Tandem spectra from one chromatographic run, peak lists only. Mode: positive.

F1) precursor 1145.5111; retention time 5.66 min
# high, >40%
155.070
# mid, 10-40%
111.044,173.081,217.107,219.076,433.206
# low, <10%
83.050,127.075,129.055,156.073,220.079,261.133,389.180,649.306

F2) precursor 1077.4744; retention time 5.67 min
# high, >40%
155.070
# mid, 10-40%
111.044,149.071,173.081,193.097,217.107,219.076,259.107,365.170,433.206
# low, <10%
156.074,175.087,213.102,323.113

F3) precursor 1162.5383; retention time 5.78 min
# high, >40%
155.070
# mid, 10-40%
111.044,173.081,217.107,219.076,433.206
# low, <10%
83.050,129.055,156.073,220.079,261.133,281.113,325.139,389.180

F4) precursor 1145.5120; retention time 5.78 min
# high, >40%
155.070
# mid, 10-40%
111.044,173.081,217.107,219.076,433.206
# low, <10%
83.050,127.075,129.055,156.073,261.133,281.113,325.139,389.180

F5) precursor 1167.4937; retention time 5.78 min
# high, >40%
1167.492
# low, <10%
111.046,155.070,156.075,157.076,173.084,217.110,219.076,220.083,592.743,593.243,593.739,1123.493,1124.513

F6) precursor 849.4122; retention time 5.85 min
# high, >40%
155.070,173.081
# mid, 10-40%
111.044,217.107
# low, <10%
83.050,101.060,127.075,129.055,156.074,227.128,345.154,389.180,433.206,849.409

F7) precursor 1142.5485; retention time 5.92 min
# high, >40%
155.070
# mid, 10-40%
111.044,173.081,217.107
# low, <10%
83.050,127.075,129.055,156.073,199.096,261.133,389.180,433.206

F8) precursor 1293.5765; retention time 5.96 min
# high, >40%
155.070
# mid, 10-40%
111.044,149.071,173.081,193.097,217.107,219.076,259.107,365.170
# low, <10%
156.074,231.113,241.097,303.134,433.207

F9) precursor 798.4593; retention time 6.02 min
# high, >40%
103.076,397.212
# mid, 10-40%
89.060,133.086,147.101,155.070,173.081,217.107,219.076,398.215
# low, <10%
111.044,147.047,177.112,429.269

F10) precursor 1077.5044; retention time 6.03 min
# high, >40%
1077.507
# mid, 10-40%
155.070
# low, <10%
83.050,103.077,111.046,114.093,127.077,149.072,156.075,158.119,173.083,217.110,219.080,433.212

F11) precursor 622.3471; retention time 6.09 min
# high, >40%
103.076
# mid, 10-40%
147.047,147.101,155.070,173.081,217.107,237.079
# low, <10%
89.060,95.016,111.044,191.073,195.050,255.089,285.009

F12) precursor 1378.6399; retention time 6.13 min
# high, >40%
155.070
# mid, 10-40%
111.044,173.081,217.107,219.076
# low, <10%
83.050,127.075,129.055,156.073,261.133,325.139,389.180,433.206,649.305

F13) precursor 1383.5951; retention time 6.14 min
# high, >40%
1383.592
# mid, 10-40%
155.070,156.073,173.082
# low, <10%
83.050,103.076,111.045,217.108,219.078,220.081,365.441,433.211,1156.666,1243.586

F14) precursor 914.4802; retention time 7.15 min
# high, >40%
103.076,297.046
# mid, 10-40%
147.101,155.070,283.030,285.009,298.046
# low, <10%
89.060,147.047,268.978,284.030,299.043,301.041,341.072

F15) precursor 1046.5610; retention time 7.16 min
# high, >40%
103.076,297.046
# mid, 10-40%
89.060,147.101,155.070,283.030,285.009,298.046
# low, <10%
147.047,268.977,286.010,299.043,301.040,303.018

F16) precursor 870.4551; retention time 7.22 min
# high, >40%
103.076,297.046
# mid, 10-40%
147.102,155.070,283.030,285.009,298.046
# low, <10%
89.060,133.086,147.047,268.979,284.030,299.043,301.041

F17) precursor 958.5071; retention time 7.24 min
# high, >40%
103.076,297.046
# mid, 10-40%
147.101,283.030,285.009,298.046
# low, <10%
89.060,147.047,155.070,268.978,284.030,286.009,299.043,301.040

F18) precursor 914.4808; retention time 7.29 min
# high, >40%
103.076,297.046
# mid, 10-40%
147.101,283.030,285.009,298.046
# low, <10%
89.060,147.047,155.070,268.978,284.030,286.010,299.043,301.041

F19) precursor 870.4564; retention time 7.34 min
# high, >40%
103.076,155.070,297.046
# mid, 10-40%
89.060,111.044,147.101,173.081,217.107,283.030,285.009,298.046
# low, <10%
208.102,299.043,433.206

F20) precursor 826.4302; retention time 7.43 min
# high, >40%
103.076,297.046
# mid, 10-40%
147.101,283.030,285.009,298.046
# low, <10%
89.060,95.016,104.079,133.086,147.047,155.070,299.042,301.041

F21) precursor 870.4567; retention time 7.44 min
# high, >40%
103.076,297.046
# mid, 10-40%
89.060,147.101,155.070,283.030,285.009,298.046
# low, <10%
95.016,133.086,147.047,173.081,217.107,299.043

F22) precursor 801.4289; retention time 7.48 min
# high, >40%
801.427
# mid, 10-40%
103.076
# low, <10%
87.045,95.016,104.080,111.045,133.086,147.047,147.102,155.070,173.081,217.110,281.247,282.255

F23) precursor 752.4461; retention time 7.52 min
# high, >40%
103.076
# mid, 10-40%
89.060,147.047,147.101,239.095
# low, <10%
104.079,115.076,133.086,159.101,191.073,207.087,221.084,240.095,752.445

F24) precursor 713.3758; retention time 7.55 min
# high, >40%
713.375
# mid, 10-40%
103.076
# low, <10%
87.045,89.060,91.058,95.016,104.079,117.091,133.086,147.047,147.101,155.070,281.248,359.028

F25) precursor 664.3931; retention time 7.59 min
# high, >40%
103.076
# mid, 10-40%
147.047,147.101,239.095
# low, <10%
89.060,104.079,115.076,133.086,191.073,207.086,221.084,240.096,251.113,664.394

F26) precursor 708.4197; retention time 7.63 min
# high, >40%
103.076
# mid, 10-40%
89.060,147.047,147.102,239.095
# low, <10%
104.079,115.076,133.086,191.073,207.087,221.084,240.095,251.113,708.421

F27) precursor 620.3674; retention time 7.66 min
# high, >40%
103.076
# mid, 10-40%
147.047,147.102,239.095
# low, <10%
89.060,104.079,159.102,181.071,191.073,207.087,221.084,240.095,251.113,620.368

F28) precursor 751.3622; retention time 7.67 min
# high, >40%
103.076,299.061
# mid, 10-40%
89.060,133.086,147.101,239.095,300.062
# low, <10%
87.045,104.079,147.047,193.097,281.051,283.029,301.059

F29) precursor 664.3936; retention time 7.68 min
# high, >40%
103.076
# mid, 10-40%
147.047,147.101,239.095
# low, <10%
89.060,104.079,115.075,133.086,191.073,207.087,221.084,240.095,251.113,664.393

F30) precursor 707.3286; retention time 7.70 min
# high, >40%
103.076,299.061
# mid, 10-40%
89.060,147.101,239.095,300.062
# low, <10%
87.044,91.058,133.086,147.047,221.084,281.050,283.029,301.059

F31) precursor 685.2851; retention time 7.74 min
# high, >40%
685.288
# mid, 10-40%
103.076
# low, <10%
89.060,91.058,95.017,104.079,133.086,147.047,147.101,155.070,301.059,302.059,303.056,304.063

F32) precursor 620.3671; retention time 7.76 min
# high, >40%
103.076
# mid, 10-40%
147.047,147.101,239.095
# low, <10%
89.060,104.079,133.086,181.071,207.087,221.084,240.095,251.112,299.061,620.367

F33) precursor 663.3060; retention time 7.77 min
# high, >40%
103.076,299.061
# mid, 10-40%
89.060,147.102,239.095,300.062,301.059
# low, <10%
91.058,95.016,133.086,147.047,221.084,281.050,283.029

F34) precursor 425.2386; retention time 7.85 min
# high, >40%
103.076
# mid, 10-40%
147.102,181.071,207.086
# low, <10%
89.061,104.079,147.049,163.063,167.057,169.035,182.075

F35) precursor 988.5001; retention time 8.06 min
# high, >40%
103.076,371.064
# mid, 10-40%
91.058,107.053,147.101,372.065
# low, <10%
89.060,95.016,104.079,133.086,147.047,285.009,359.027,373.064

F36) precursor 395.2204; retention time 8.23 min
# high, >40%
173.011,174.990,177.008,189.006,331.177,349.188
# mid, 10-40%
116.973,158.995,203.021,313.167,332.180,333.173,351.183,367.198

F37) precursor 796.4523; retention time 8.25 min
# high, >40%
103.076
# mid, 10-40%
147.101,200.237
# low, <10%
89.060,104.079,133.086,147.047,181.071,207.086,225.042,251.113,307.263,409.319,457.342

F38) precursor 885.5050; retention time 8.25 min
# high, >40%
103.076,885.508
# mid, 10-40%
89.060,147.101
# low, <10%
87.045,91.058,95.016,104.079,133.086,147.047,155.070,225.043,457.342,473.198

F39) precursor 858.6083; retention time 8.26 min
# high, >40%
103.076,457.342
# mid, 10-40%
89.060,133.086,147.101,429.269,458.345
# low, <10%
87.045,95.016,104.079,147.047,177.112,373.063,413.323

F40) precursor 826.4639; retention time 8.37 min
# high, >40%
103.076
# mid, 10-40%
89.060,147.101,225.043
# low, <10%
87.045,91.058,95.016,104.079,117.091,133.086,147.047,226.043,227.022,237.079

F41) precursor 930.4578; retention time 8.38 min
# high, >40%
91.058,103.076,285.009,355.069
# mid, 10-40%
89.060,147.101,286.009,356.070,357.067,373.080
# low, <10%
133.086,268.978,303.020,374.081

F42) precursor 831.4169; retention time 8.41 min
# high, >40%
103.076,831.419
# mid, 10-40%
147.101
# low, <10%
87.044,89.060,95.016,104.079,117.091,133.086,147.047,225.042,299.061

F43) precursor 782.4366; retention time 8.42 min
# high, >40%
103.076
# mid, 10-40%
147.101,225.043
# low, <10%
89.060,91.058,104.079,133.086,147.047,184.073,191.073,226.043,227.021,237.079,782.437

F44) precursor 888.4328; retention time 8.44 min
# high, >40%
91.058,103.076,355.069,356.070,357.068
# mid, 10-40%
89.060,133.086,147.101,285.009,286.010,287.007,358.068
# low, <10%
374.081,375.078

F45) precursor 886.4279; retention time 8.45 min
# high, >40%
91.058,103.076,285.009,355.069
# mid, 10-40%
89.060,147.101,268.978,286.010,356.070,357.068,373.080
# low, <10%
133.086,303.020,309.278

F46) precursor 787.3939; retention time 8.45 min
# high, >40%
787.393
# mid, 10-40%
103.076
# low, <10%
87.044,89.060,91.058,95.016,104.079,117.091,133.086,147.047,147.101,155.070,184.073,225.043

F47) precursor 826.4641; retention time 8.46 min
# high, >40%
103.076
# mid, 10-40%
89.060,147.101,225.043
# low, <10%
87.044,91.058,104.079,115.075,117.091,133.086,147.047,226.043,227.022,237.079

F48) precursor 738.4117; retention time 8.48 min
# high, >40%
103.076
# mid, 10-40%
147.047,147.101,225.043
# low, <10%
89.060,91.058,95.016,104.079,133.086,191.073,226.043,227.022,237.079,738.411

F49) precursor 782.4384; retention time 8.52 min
# high, >40%
103.076
# mid, 10-40%
147.047,147.101,225.043
# low, <10%
87.045,89.060,91.058,104.079,133.086,191.073,226.043,227.021,237.079,782.436

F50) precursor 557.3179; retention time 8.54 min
# high, >40%
103.076
# mid, 10-40%
89.060,95.016,147.047,147.101,299.061
# low, <10%
87.045,91.058,133.087,167.055,181.073,191.073,207.087,311.293

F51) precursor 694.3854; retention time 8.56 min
# high, >40%
103.076
# mid, 10-40%
147.047,147.101,225.043,237.079
# low, <10%
89.060,104.079,159.101,191.073,207.086,226.043,227.022,255.089,694.385

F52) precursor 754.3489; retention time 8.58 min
# high, >40%
91.058,103.076,285.009,355.069
# mid, 10-40%
147.101,286.009,356.070,357.068,373.080
# low, <10%
89.060,133.086,268.978,303.020,309.278

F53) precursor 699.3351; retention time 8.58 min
# high, >40%
699.341
# mid, 10-40%
103.076
# low, <10%
87.044,89.060,91.058,95.016,104.079,133.086,147.047,147.101,177.112,225.042,299.061,309.278

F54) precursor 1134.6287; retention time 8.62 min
# high, >40%
103.076
# mid, 10-40%
147.101,299.061
# low, <10%
87.045,89.060,104.079,115.075,147.047,167.055,181.071,207.087,225.042,237.079,251.112

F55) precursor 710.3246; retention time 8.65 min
# high, >40%
91.058,103.076,285.009,309.278,355.069
# mid, 10-40%
89.060,147.101,286.009,310.282,356.070,357.068,373.080
# low, <10%
268.978,303.020

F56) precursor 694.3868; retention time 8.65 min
# high, >40%
103.076
# mid, 10-40%
147.101,225.043
# low, <10%
89.060,91.058,104.079,133.086,147.047,191.073,227.022,237.079,255.090,309.278,694.384

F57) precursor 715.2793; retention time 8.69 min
# high, >40%
103.076,715.284
# mid, 10-40%
147.101
# low, <10%
89.060,91.058,95.016,104.079,133.086,145.068,147.047,184.076,225.046,299.061,419.002

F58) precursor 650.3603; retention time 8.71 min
# high, >40%
103.076
# mid, 10-40%
147.101,225.043,237.079,309.278
# low, <10%
89.060,91.058,104.079,133.086,147.047,207.087,255.090,281.105,310.282

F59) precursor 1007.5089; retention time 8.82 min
# high, >40%
103.076,1007.507
# mid, 10-40%
89.060,147.101
# low, <10%
87.046,95.016,104.079,133.086,147.047,155.072,225.046,299.067

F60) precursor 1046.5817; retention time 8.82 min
# high, >40%
103.076
# mid, 10-40%
147.101,299.061
# low, <10%
89.060,95.016,104.080,133.086,147.047,167.055,181.073,225.042,237.079,300.063

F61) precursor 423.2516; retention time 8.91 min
# high, >40%
173.011,174.990,189.006,359.209,377.219
# mid, 10-40%
116.972,158.995,177.008,187.029,203.021,341.198,360.212,361.204,379.216

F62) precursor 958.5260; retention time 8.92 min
# high, >40%
103.076
# mid, 10-40%
147.101,299.061
# low, <10%
87.045,89.060,104.079,133.086,147.047,181.071,225.043,237.079,270.315

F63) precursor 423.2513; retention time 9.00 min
# high, >40%
174.990,177.008,189.006,359.209,377.219
# mid, 10-40%
116.972,116.985,158.995,173.011,191.004,203.021,341.198,360.213,361.204

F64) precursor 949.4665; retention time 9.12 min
# high, >40%
103.076,949.465
# mid, 10-40%
89.060,147.101
# low, <10%
87.045,91.058,95.016,104.079,133.088,147.047,167.057,225.043,270.315,299.066

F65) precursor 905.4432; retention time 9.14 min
# high, >40%
103.076,905.439
# mid, 10-40%
147.101
# low, <10%
87.045,89.060,91.058,95.016,104.079,133.086,147.047,167.055,225.042,270.315,299.062

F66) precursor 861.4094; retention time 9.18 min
# high, >40%
103.076,861.413
# mid, 10-40%
147.101
# low, <10%
87.045,89.060,91.058,95.016,104.079,133.086,147.047,167.055,225.043,299.063,579.335

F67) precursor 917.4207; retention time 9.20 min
# high, >40%
103.076,359.028,360.028
# mid, 10-40%
89.060,91.058,147.101,167.055,361.026,429.088,430.089,431.086
# low, <10%
133.086,225.043,342.996

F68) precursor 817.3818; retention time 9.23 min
# high, >40%
103.076,817.387
# mid, 10-40%
147.101
# low, <10%
87.045,89.060,91.058,95.016,104.079,133.086,147.047,167.055,225.043,535.310

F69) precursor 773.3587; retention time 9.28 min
# high, >40%
103.076,773.360
# mid, 10-40%
147.101,184.073
# low, <10%
87.044,89.060,91.058,95.016,104.079,133.086,145.068,147.047,167.056,225.043

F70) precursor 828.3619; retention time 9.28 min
# high, >40%
91.058,103.076,359.028,429.088
# mid, 10-40%
89.060,147.101,167.055,360.028,361.026,430.089
# low, <10%
133.086,147.047,342.996,431.086

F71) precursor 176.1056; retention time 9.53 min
# high, >40%
134.071,135.079,176.106
# mid, 10-40%
82.053,93.045,94.053,95.061,135.067,136.074,136.086
# low, <10%
108.068,122.071,137.082,161.082

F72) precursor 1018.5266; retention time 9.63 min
# high, >40%
103.076
# mid, 10-40%
89.060,147.101,239.095,299.061
# low, <10%
87.044,91.058,95.016,104.079,117.091,133.086,147.047,167.055,225.043

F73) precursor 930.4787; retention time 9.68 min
# high, >40%
103.076
# mid, 10-40%
147.101,239.095,299.061
# low, <10%
87.045,89.060,91.058,95.016,104.079,133.086,147.047,167.055,191.073,225.043

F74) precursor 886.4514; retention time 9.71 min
# high, >40%
103.076
# mid, 10-40%
147.047,147.101,239.095
# low, <10%
87.045,89.060,91.058,95.016,104.079,115.076,167.055,191.073,237.079,299.061

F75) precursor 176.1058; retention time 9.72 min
# high, >40%
134.071,135.079,176.106
# mid, 10-40%
82.053,94.053,95.061,136.086
# low, <10%
93.045,108.068,120.056,122.071,136.074,153.090,161.082

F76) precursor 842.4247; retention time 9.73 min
# high, >40%
103.076
# mid, 10-40%
147.101,239.095
# low, <10%
87.045,89.060,91.058,95.016,104.079,147.047,167.055,191.073,225.043,237.079,299.061

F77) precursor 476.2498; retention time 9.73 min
# high, >40%
98.985,155.070,200.237,433.207
# mid, 10-40%
173.083,201.243,217.110,389.187,434.217
# low, <10%
85.077,111.045,156.075,261.135,345.159

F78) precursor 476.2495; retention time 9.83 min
# high, >40%
155.070,200.237,433.206
# mid, 10-40%
98.986,111.046,173.081,201.241,217.107,389.186,434.209
# low, <10%
85.077,130.161,156.075,345.159

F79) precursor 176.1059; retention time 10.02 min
# high, >40%
134.071,135.079,176.106
# mid, 10-40%
82.053,94.053,95.061,136.086
# low, <10%
93.045,108.069,120.056,122.071,136.074,153.090,161.082

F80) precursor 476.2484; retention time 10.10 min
# high, >40%
155.070,200.237,433.207
# mid, 10-40%
173.081,201.240,217.110,434.210
# low, <10%
111.046,156.075,389.188

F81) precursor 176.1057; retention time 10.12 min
# high, >40%
82.053,134.071,135.079,176.106
# mid, 10-40%
94.053,95.061,108.069,136.086,161.082
# low, <10%
93.045,120.056,122.071,136.074,137.082

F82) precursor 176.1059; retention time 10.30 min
# high, >40%
134.071,135.079,176.106
# mid, 10-40%
82.053,94.053,95.061,136.086
# low, <10%
93.045,108.069,120.056,122.071,136.074,153.089,161.082

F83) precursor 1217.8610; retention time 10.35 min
# high, >40%
103.076,1217.848
# mid, 10-40%
147.101
# low, <10%
87.045,89.061,95.017,104.080,133.087,147.049,269.252

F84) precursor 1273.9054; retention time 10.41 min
# high, >40%
103.076,1273.908
# mid, 10-40%
147.103
# low, <10%
89.061,95.017,104.080,147.049,225.045,310.287,638.061,738.802,1212.914

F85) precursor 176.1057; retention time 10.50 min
# high, >40%
134.071,135.079,176.106
# mid, 10-40%
82.053,94.053,95.061,136.086
# low, <10%
93.045,108.068,120.056,122.071,136.074,153.089,161.082

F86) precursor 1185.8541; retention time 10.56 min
# high, >40%
103.076,1185.855
# mid, 10-40%
147.102
# low, <10%
89.061,95.017,104.080,133.087,299.066,309.283,903.606

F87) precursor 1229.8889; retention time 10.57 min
# high, >40%
103.076,1229.881
# mid, 10-40%
147.101
# low, <10%
87.045,89.061,91.923,95.017,133.087,147.049,309.281,947.629

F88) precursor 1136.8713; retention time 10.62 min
# high, >40%
309.278
# mid, 10-40%
103.076,310.282
# low, <10%
81.070,83.086,89.060,95.086

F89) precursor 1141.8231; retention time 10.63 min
# high, >40%
103.076,1141.832
# mid, 10-40%
147.102
# low, <10%
87.045,89.061,95.016,104.079,133.086,147.048,225.044

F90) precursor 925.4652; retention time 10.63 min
# high, >40%
103.076
# mid, 10-40%
89.060,147.102
# low, <10%
87.045,91.058,95.016,104.080,133.086,147.047,225.043,299.061

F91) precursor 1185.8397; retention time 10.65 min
# high, >40%
103.076,1185.853
# mid, 10-40%
89.061,147.102
# low, <10%
95.017,104.080,133.087,147.049,227.024,309.282

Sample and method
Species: Homo sapiens
Instrument: Q Exactive
Preparation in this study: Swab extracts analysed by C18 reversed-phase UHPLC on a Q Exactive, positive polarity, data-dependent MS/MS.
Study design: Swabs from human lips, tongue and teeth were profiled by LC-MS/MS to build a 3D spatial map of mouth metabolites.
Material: mouth swab
Method: C18 RP-UHPLC, Q Exactive, positive mode
Study: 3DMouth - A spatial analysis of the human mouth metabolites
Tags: Human, Swab, Mouth, Teeth
MassIVE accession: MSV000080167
